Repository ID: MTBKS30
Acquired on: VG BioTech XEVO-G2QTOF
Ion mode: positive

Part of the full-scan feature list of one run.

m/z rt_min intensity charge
133.101 3.56 5.0e2 -
520.199 3.57 6.5e2 -
492.206 3.57 4.7e2 -
674.259 3.57 9.5e2 -
163.039 3.58 6.3e2 -
486.116 3.58 5.6e2 -
389.137 3.58 5.2e2 -
374.208 3.58 5.0e2 -
674.248 3.58 4.6e2 1
295.103 3.58 1.1e3 -
421.149 3.58 5.8e2 -
1022.464 3.58 5.9e2 -
440.198 3.59 6.8e2 -
153.054 3.59 1.2e3 -
569.199 3.59 9.7e2 -
492.216 3.59 5.7e2 -
240.161 3.59 7.3e2 -
627.157 3.59 7.7e2 1
230.178 3.59 5.5e2 -
492.208 3.60 7.7e2 -
1383.553 3.60 5.9e2 1
1088.437 3.60 4.6e2 -
265.107 3.60 1.2e3 -
486.110 3.60 5.9e2 -
476.193 3.60 7.4e2 -
302.636 3.60 5.3e2 -
1023.469 3.60 5.3e2 1
375.165 3.60 8.6e2 -
195.064 3.60 4.7e2 -
374.218 3.60 1.0e3 -
1382.550 3.60 7.1e2 -
624.274 3.60 1.5e3 -
440.194 3.60 1.3e3 -
205.085 3.60 1.0e3 -
230.174 3.60 7.1e2 -
520.182 3.61 1.2e3 1
409.123 3.61 5.9e2 -
420.184 3.61 1.3e3 -
627.164 3.61 4.7e2 -
224.164 3.62 1.5e3 -
185.078 3.62 8.6e2 -
209.154 3.62 6.6e2 -
167.071 3.62 6.5e2 -
440.201 3.62 6.5e2 -
592.291 3.62 8.3e2 -
443.170 3.63 6.1e2 -
209.151 3.63 6.2e2 -
155.106 3.63 5.0e2 -
638.266 3.63 7.6e2 -
610.298 3.63 4.6e2 -
506.204 3.63 7.1e2 -
139.075 3.64 1.2e3 -
133.101 3.64 8.6e2 -
339.106 3.64 5.5e2 -
223.131 3.64 5.4e2 -
377.118 3.64 4.7e2 -
225.148 3.64 8.9e2 -
772.361 3.64 7.8e2 1
626.299 3.64 7.7e2 -
638.255 3.64 5.4e2 -
167.069 3.64 6.0e2 -
626.314 3.64 5.0e2 -
173.132 3.65 6.9e2 -
175.148 3.67 1.2e3 -
734.323 3.67 1.1e3 -
601.242 3.67 7.8e2 -
389.134 3.67 7.6e2 -
293.103 3.67 6.3e2 -
855.327 3.67 5.0e2 -
307.129 3.68 9.7e2 -
501.195 3.68 6.4e2 -
569.203 3.68 5.6e2 -
387.203 3.68 4.7e2 -
178.058 3.68 7.4e2 -
857.346 3.68 4.6e2 -
216.127 3.68 5.4e2 -
381.129 3.68 5.3e2 -
501.178 3.68 7.5e2 -
369.118 3.68 6.2e2 -
434.210 3.68 4.8e2 -
111.020 3.69 4.7e2 -
519.205 3.69 4.9e2 -
158.961 3.69 1.2e3 -
501.188 3.69 9.9e2 1
642.289 3.69 7.4e2 -
537.199 3.69 5.8e2 -
158.003 3.70 5.1e2 -
626.294 3.70 7.3e2 -
592.291 3.70 6.7e2 -
771.337 3.70 5.8e2 -
569.194 3.70 5.0e2 -
455.143 3.70 1.0e3 -
330.187 3.70 7.1e2 -
610.307 3.71 7.6e2 1
330.192 3.71 7.4e2 -
462.233 3.71 5.9e2 -
770.310 3.71 5.7e2 -
224.162 3.71 7.8e2 -
181.123 3.71 7.2e2 -
538.207 3.72 9.3e2 -
606.264 3.72 4.7e2 -
610.303 3.72 7.2e2 -
376.165 3.72 4.8e2 -
389.217 3.72 6.8e2 -
470.089 3.72 4.6e2 -
227.165 3.73 6.4e2 -
704.275 3.73 6.3e2 -
600.220 3.73 9.7e2 -
167.070 3.73 9.0e2 -
934.256 3.73 5.3e2 -
191.143 3.73 1.3e3 -
755.340 3.73 5.1e2 1
551.182 3.73 6.2e2 -
689.268 3.73 5.3e2 -
583.219 3.73 4.6e2 -
168.066 3.74 5.8e2 -
389.217 3.74 7.5e2 -
769.332 3.74 6.5e2 -
422.200 3.75 1.1e3 -
417.160 3.75 4.7e2 -
600.217 3.75 6.4e2 -
387.202 3.76 7.6e2 -
503.191 3.76 5.4e2 -
638.274 3.76 1.1e3 -
191.145 3.76 7.8e2 -
197.119 3.76 6.6e2 -
135.117 3.76 5.8e2 -
417.151 3.76 5.1e2 -
934.285 3.76 9.2e2 -
449.111 3.76 7.1e2 -
474.253 3.76 5.5e2 -
482.267 3.76 4.8e2 -
233.142 3.76 6.3e2 -
1033.471 3.77 8.5e2 -
731.272 3.77 5.6e2 -
689.293 3.77 1.3e3 -
1032.431 3.77 1.2e3 1
933.283 3.77 1.1e3 -
417.163 3.77 1.0e3 -
289.161 3.77 9.4e2 -
689.266 3.77 8.9e2 1
619.258 3.77 7.3e2 -
247.077 3.77 7.1e2 -
827.330 3.77 6.6e2 -
264.154 3.77 4.8e2 -
934.259 3.77 7.3e2 -
225.168 3.77 1.4e3 -
253.142 3.77 1.3e3 -
435.155 3.77 1.2e3 -
619.750 3.77 8.9e2 -
1013.427 3.77 7.8e2 1
1034.468 3.77 6.3e2 1
731.255 3.77 6.3e2 -
401.163 3.77 5.4e2 -
589.213 3.77 5.3e2 -
449.123 3.77 4.8e2 -
115.039 3.77 1.2e3 -
233.138 3.77 1.0e3 -
211.061 3.77 7.8e2 -
229.071 3.77 7.5e2 -
789.400 3.77 6.9e2 -
247.088 3.77 5.9e2 -
193.051 3.77 5.7e2 -
503.087 3.77 5.2e2 -
223.059 3.78 1.1e3 -
235.133 3.78 7.5e2 -
690.304 3.78 5.4e2 -
817.327 3.78 5.2e2 -
241.071 3.78 1.5e3 -
289.167 3.78 1.2e3 -
816.335 3.78 1.1e3 -
557.246 3.78 9.2e2 1
215.130 3.78 6.0e2 -
422.148 3.78 5.7e2 -
253.146 3.78 1.3e3 -
247.082 3.78 1.0e3 -
396.191 3.78 6.1e2 -
528.248 3.78 5.9e2 -
414.166 3.78 5.3e2 -
620.743 3.78 5.1e2 1
789.370 3.78 1.4e3 -
589.198 3.78 1.2e3 -
277.092 3.78 1.0e3 -
174.076 3.78 9.5e2 -
85.029 3.78 9.1e2 -
155.106 3.78 6.1e2 -
414.223 3.78 5.7e2 -
501.093 3.78 5.6e2 -
842.290 3.78 1.3e3 1
296.106 3.78 1.2e3 1
827.342 3.78 9.0e2 -
806.406 3.78 8.7e2 1
816.835 3.78 7.5e2 -
604.268 3.78 4.8e2 -
523.195 3.79 1.4e3 -
137.096 3.79 1.0e3 -
245.138 3.79 8.6e2 -
638.260 3.79 7.5e2 -
229.067 3.79 5.8e2 -
817.347 3.79 5.2e2 -
241.075 3.79 1.3e3 -
223.062 3.79 9.5e2 -
457.161 3.79 9.4e2 -
135.117 3.79 5.1e2 -
933.277 3.79 1.4e3 -
211.132 3.79 7.0e2 -
603.273 3.79 6.2e2 -
621.252 3.79 6.1e2 1
1013.926 3.79 4.6e2 1
133.049 3.79 1.4e3 -
435.150 3.79 1.3e3 -
211.058 3.79 7.8e2 -
189.127 3.79 4.9e2 -
209.151 3.79 4.7e2 -
816.344 3.79 6.5e2 -
197.118 3.80 1.5e3 -
626.315 3.80 5.7e2 -
620.241 3.80 8.8e2 -
481.168 3.80 8.9e2 -
395.196 3.80 1.2e3 -
642.314 3.80 6.3e2 -
401.147 3.80 4.7e2 -
147.044 3.80 1.4e3 1
626.298 3.80 1.0e3 1
524.199 3.80 6.4e2 -
642.295 3.81 1.3e3 -
449.112 3.81 1.1e3 -
137.096 3.81 7.2e2 -
481.193 3.81 1.2e3 -
1020.477 3.81 5.3e2 1
606.266 3.81 4.6e2 -
265.089 3.81 7.9e2 -
265.105 3.81 7.1e2 -
482.186 3.81 6.8e2 -
219.174 3.81 4.6e2 -
527.234 3.81 6.4e2 -
610.309 3.81 6.1e2 -
395.184 3.81 5.6e2 -
609.295 3.82 1.1e3 -
187.133 3.82 6.0e2 -
590.279 3.82 6.4e2 -
934.261 3.82 6.2e2 -
624.297 3.82 6.1e2 -
482.178 3.82 5.9e2 -
963.281 3.82 5.5e2 -
592.302 3.83 9.1e2 -
359.171 3.83 1.5e3 -
482.186 3.83 5.0e2 -
225.150 3.83 5.0e2 -
626.293 3.83 8.0e2 -
590.284 3.83 5.8e2 -
933.268 3.84 9.1e2 -
158.962 3.84 1.1e3 -
593.306 3.84 5.8e2 -
604.259 3.84 1.0e3 -
365.133 3.84 4.8e2 -
328.155 3.85 4.8e2 -
481.180 3.85 1.1e3 -
827.426 3.85 4.8e2 1
177.055 3.85 7.6e2 -
693.285 3.85 5.6e2 -
347.142 3.85 1.5e3 -
337.142 3.85 8.0e2 -
604.267 3.85 6.8e2 -
934.277 3.85 5.3e2 -
567.185 3.85 8.3e2 1
592.282 3.85 6.7e2 -
626.302 3.85 1.1e3 -
325.117 3.85 6.1e2 -
135.118 3.86 5.8e2 -
347.644 3.86 6.5e2 -
357.148 3.86 5.6e2 -
693.272 3.86 7.5e2 -
209.152 3.86 6.3e2 -
453.259 3.86 6.2e2 -
371.206 3.86 6.8e2 -
592.291 3.86 6.2e2 -
622.272 3.87 7.0e2 1
1088.512 3.87 4.9e2 -
251.129 3.87 4.9e2 -
283.170 3.87 9.1e2 -
640.279 3.87 7.1e2 -
857.342 3.87 6.9e2 -
588.268 3.87 6.3e2 -
233.119 3.87 5.4e2 -
624.793 3.87 5.1e2 -
533.263 3.87 4.9e2 -
624.785 3.88 5.6e2 -
404.188 3.88 5.3e2 -
519.265 3.88 7.4e2 -
371.210 3.88 5.8e2 -
640.283 3.88 5.6e2 1
424.210 3.88 6.3e2 1
601.242 3.88 5.6e2 -
181.050 3.88 5.1e2 -
227.166 3.88 4.6e2 -
122.027 3.88 1.3e3 -
199.060 3.88 9.1e2 -
387.201 3.88 6.3e2 -
483.245 3.88 6.3e2 -
581.210 3.89 8.0e2 1
325.143 3.89 7.0e2 -
163.075 3.89 5.3e2 -
627.289 3.89 5.0e2 -
1235.438 3.89 1.1e3 -
325.148 3.89 7.8e2 -
1160.546 3.89 4.6e2 -
1240.513 3.89 1.3e3 1
175.075 3.89 1.1e3 1
601.231 3.89 6.4e2 -
189.127 3.89 4.9e2 -
343.153 3.89 1.1e3 -
1148.443 3.89 4.9e2 -
1147.447 3.90 4.6e2 -
321.145 3.91 5.8e2 -
164.071 3.91 7.8e2 -
949.262 3.91 5.2e2 -
1229.413 3.91 4.9e2 1
1148.428 3.91 8.2e2 -
365.138 3.91 7.1e2 -
1240.495 3.92 6.6e2 -
502.253 3.92 6.5e2 -
484.236 3.92 4.8e2 -
317.176 3.92 5.1e2 -
140.078 3.92 7.6e2 -
1154.500 3.92 6.2e2 -
1147.424 3.92 1.1e3 -
1235.450 3.93 1.3e3 -
1229.391 3.93 5.9e2 1
186.084 3.93 7.8e2 -
1237.463 3.93 4.7e2 -
601.222 3.93 1.2e3 -
563.207 3.93 6.8e2 -
363.154 3.93 6.1e2 -
1228.359 3.93 7.5e2 -
502.244 3.93 7.4e2 -
1153.466 3.93 6.1e2 -
688.273 3.93 8.5e2 1
502.262 3.93 6.0e2 -
520.261 3.94 1.2e3 1
609.293 3.94 9.9e2 1
1153.491 3.94 8.9e2 1
563.197 3.94 7.4e2 -
1235.469 3.94 1.2e3 -
502.252 3.94 9.5e2 1
579.207 3.94 5.5e2 -
1229.384 3.94 5.1e2 -
525.203 3.94 4.8e2 -
582.212 3.95 6.0e2 -
370.248 3.95 5.2e2 -
522.224 3.95 5.1e2 -
121.065 3.95 4.6e2 -
465.226 3.95 1.3e3 -
1236.451 3.95 6.9e2 -
549.255 3.95 5.4e2 -
484.243 3.95 6.3e2 -
175.151 3.95 5.4e2 -
450.109 3.95 5.0e2 -
397.133 3.95 8.0e2 -
1227.376 3.96 1.2e3 1
315.142 3.96 7.3e2 -
525.210 3.96 7.1e2 -
545.186 3.96 4.7e2 -
522.216 3.96 1.1e3 -
626.293 3.96 6.8e2 -
225.149 3.96 1.2e3 1
525.205 3.96 8.5e2 -
609.304 3.96 6.7e2 -
370.244 3.96 6.2e2 1
417.158 3.96 4.6e2 -
520.260 3.97 1.2e3 -
581.196 3.97 1.0e3 -
476.195 3.97 5.5e2 -
398.182 3.97 4.8e2 -
1235.438 3.97 7.0e2 -
609.282 3.97 5.4e2 1
522.211 3.97 1.3e3 1
502.258 3.97 1.0e3 -
363.150 3.97 9.1e2 -
549.256 3.97 6.0e2 -
425.307 3.97 5.5e2 -
483.235 3.97 1.1e3 -
449.112 3.98 7.7e2 -
590.272 3.98 5.5e2 -
387.202 3.98 4.8e2 -
519.253 3.98 1.1e3 -
314.131 3.98 8.6e2 -
173.132 3.98 7.9e2 -
169.088 3.98 5.2e2 -
503.189 3.99 8.7e2 -
177.055 3.99 1.4e3 -
339.110 3.99 6.4e2 -
164.071 3.99 9.1e2 -
502.258 3.99 5.2e2 -
581.208 4.00 5.1e2 -
533.261 4.00 9.4e2 1
590.283 4.00 5.3e2 1
569.240 4.00 5.1e2 -
579.209 4.00 1.1e3 -
344.149 4.00 8.5e2 1
